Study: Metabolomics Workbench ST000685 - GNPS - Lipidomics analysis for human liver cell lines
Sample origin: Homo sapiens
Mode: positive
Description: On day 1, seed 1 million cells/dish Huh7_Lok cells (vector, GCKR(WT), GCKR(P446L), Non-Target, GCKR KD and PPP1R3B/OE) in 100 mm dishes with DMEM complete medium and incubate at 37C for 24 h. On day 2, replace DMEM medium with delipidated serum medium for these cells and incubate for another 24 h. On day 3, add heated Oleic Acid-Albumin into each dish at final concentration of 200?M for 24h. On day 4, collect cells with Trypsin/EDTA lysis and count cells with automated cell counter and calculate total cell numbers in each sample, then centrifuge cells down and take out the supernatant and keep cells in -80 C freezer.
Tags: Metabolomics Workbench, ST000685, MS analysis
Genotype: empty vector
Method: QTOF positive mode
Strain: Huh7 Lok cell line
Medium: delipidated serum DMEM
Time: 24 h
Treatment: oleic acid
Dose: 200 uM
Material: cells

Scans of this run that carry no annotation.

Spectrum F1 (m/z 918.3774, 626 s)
|| m/z || intensity [%] ||
|| 601.5179 || 4 ||
|| 612.8852 || 12 ||
|| 613.8916 || 100 ||
|| 614.8954 || 13 ||

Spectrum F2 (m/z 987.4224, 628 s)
|| m/z || intensity [%] ||
|| 88.1118 || 4 ||
|| 905.7569 || 100 ||
|| 929.7607 || 8 ||
|| 958.7828 || 8 ||
|| 987.4252 || 28 ||

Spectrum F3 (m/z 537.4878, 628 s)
|| m/z || intensity [%] ||
|| 284.3305 || 46 ||
|| 285.3339 || 54 ||
|| 535.8900 || 100 ||

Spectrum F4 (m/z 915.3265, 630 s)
|| m/z || intensity [%] ||
|| 589.5186 || 17 ||
|| 590.5227 || 26 ||
|| 601.5182 || 10 ||
|| 602.5220 || 10 ||
|| 603.5342 || 31 ||
|| 604.5386 || 44 ||
|| 610.8710 || 8 ||
|| 611.8793 || 10 ||
|| 615.5337 || 61 ||
|| 616.5388 || 100 ||
|| 617.5498 || 8 ||
|| 618.5547 || 11 ||
|| 627.5356 || 7 ||
|| 628.5383 || 8 ||
|| 629.5496 || 13 ||
|| 630.5527 || 19 ||
|| 632.6335 || 18 ||
|| 633.6378 || 22 ||
|| 651.6489 || 8 ||
|| 897.8834 || 13 ||
|| 898.7947 || 26 ||
|| 915.3311 || 26 ||

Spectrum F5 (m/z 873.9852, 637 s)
|| m/z || intensity [%] ||
|| 265.2541 || 5 ||
|| 339.2902 || 5 ||
|| 529.5099 || 5 ||
|| 549.4901 || 13 ||
|| 550.4952 || 8 ||
|| 551.4982 || 9 ||
|| 573.4855 || 11 ||
|| 574.4929 || 22 ||
|| 575.5025 || 82 ||
|| 576.5060 || 15 ||
|| 577.5153 || 25 ||
|| 591.5344 || 83 ||
|| 601.5167 || 17 ||
|| 602.5204 || 17 ||
|| 603.5339 || 100 ||
|| 604.5401 || 35 ||
|| 855.7579 || 5 ||
|| 855.7802 || 5 ||
|| 856.7423 || 6 ||
|| 859.7748 || 7 ||

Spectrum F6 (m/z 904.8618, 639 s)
|| m/z || intensity [%] ||
|| 577.5164 || 12 ||
|| 578.5216 || 27 ||
|| 579.5248 || 26 ||
|| 602.5216 || 5 ||
|| 603.5333 || 48 ||
|| 604.5369 || 98 ||
|| 605.5396 || 100 ||
|| 606.5521 || 8 ||
|| 607.5551 || 9 ||
|| 629.5491 || 5 ||
|| 630.5530 || 20 ||
|| 631.5568 || 26 ||
|| 633.5710 || 4 ||
|| 887.7970 || 20 ||

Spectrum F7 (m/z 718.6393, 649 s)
|| m/z || intensity [%] ||
|| 340.3538 || 10 ||
|| 369.3506 || 100 ||
|| 577.5169 || 20 ||
|| 603.5345 || 7 ||
|| 718.6465 || 61 ||

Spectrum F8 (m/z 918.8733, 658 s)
|| m/z || intensity [%] ||
|| 563.5028 || 4 ||
|| 577.5189 || 5 ||
|| 589.5193 || 8 ||
|| 591.5332 || 27 ||
|| 593.5493 || 12 ||
|| 603.5348 || 37 ||
|| 605.5499 || 27 ||
|| 617.5509 || 30 ||
|| 619.5663 || 100 ||
|| 631.5648 || 28 ||
|| 633.5802 || 15 ||
|| 645.5829 || 13 ||
|| 647.5990 || 8 ||
|| 901.8233 || 5 ||

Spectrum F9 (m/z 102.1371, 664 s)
|| m/z || intensity [%] ||
|| 57.0722 || 5 ||
|| 58.0677 || 65 ||
|| 60.0466 || 54 ||
|| 60.0838 || 100 ||
|| 72.0827 || 10 ||
|| 74.0981 || 35 ||

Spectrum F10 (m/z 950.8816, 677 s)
|| m/z || intensity [%] ||
|| 565.5134 || 1 ||
|| 566.5231 || 2 ||
|| 567.5237 || 2 ||
|| 571.4664 || 1 ||
|| 578.5156 || 1 ||
|| 603.5347 || 1 ||
|| 621.5778 || 1 ||
|| 627.5271 || 1 ||
|| 634.5825 || 1 ||
|| 635.5895 || 1 ||
|| 649.6061 || 1 ||
|| 650.6115 || 1 ||
|| 651.6215 || 1 ||
|| 661.6050 || 1 ||
|| 662.6156 || 3 ||
|| 663.6203 || 3 ||
|| 667.6208 || 1 ||
|| 676.6288 || 3 ||
|| 677.6267 || 2 ||
|| 690.6498 || 1 ||
|| 939.8278 || 12 ||
|| 950.8822 || 100 ||

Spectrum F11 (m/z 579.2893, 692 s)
|| m/z || intensity [%] ||
|| 253.2506 || 5 ||
|| 301.1405 || 100 ||
|| 577.6633 || 4 ||
|| 579.2903 || 8 ||

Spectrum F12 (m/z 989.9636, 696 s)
|| m/z || intensity [%] ||
|| 575.5027 || 12 ||
|| 576.5054 || 17 ||
|| 603.5332 || 26 ||
|| 604.5380 || 42 ||
|| 664.6329 || 5 ||
|| 689.6434 || 45 ||
|| 690.6472 || 100 ||
|| 716.6630 || 8 ||
|| 717.6740 || 10 ||
|| 718.6785 || 26 ||
|| 972.9008 || 4 ||

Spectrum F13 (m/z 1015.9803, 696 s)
|| m/z || intensity [%] ||
|| 601.5185 || 6 ||
|| 602.5210 || 7 ||
|| 603.5325 || 24 ||
|| 604.5370 || 36 ||
|| 629.5486 || 17 ||
|| 630.5526 || 27 ||
|| 688.6295 || 5 ||
|| 689.6428 || 20 ||
|| 690.6464 || 44 ||
|| 715.6582 || 42 ||
|| 716.6623 || 100 ||
|| 717.6741 || 5 ||
|| 718.6780 || 11 ||
|| 742.6755 || 4 ||
|| 744.6915 || 5 ||
|| 998.9188 || 13 ||

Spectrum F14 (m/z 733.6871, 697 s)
|| m/z || intensity [%] ||
|| 121.1021 || 1 ||
|| 133.1040 || 1 ||
|| 135.1147 || 1 ||
|| 149.1317 || 1 ||
|| 184.0727 || 14 ||
|| 185.0744 || 1 ||
|| 233.2291 || 1 ||
|| 259.2430 || 2 ||
|| 261.2522 || 1 ||
|| 367.3332 || 5 ||
|| 369.3526 || 2 ||
|| 445.4022 || 2 ||
|| 485.4273 || 1 ||
|| 511.4548 || 2 ||
|| 579.5114 || 1 ||
|| 593.5306 || 1 ||
|| 621.5757 || 1 ||
|| 649.5505 || 1 ||
|| 715.6724 || 1 ||
|| 729.6454 || 2 ||
|| 731.3483 || 2 ||
|| 733.6843 || 100 ||

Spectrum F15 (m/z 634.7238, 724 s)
|| m/z || intensity [%] ||
|| 291.2307 || 1 ||
|| 617.4239 || 1 ||
|| 632.6988 || 1 ||
|| 634.7208 || 100 ||
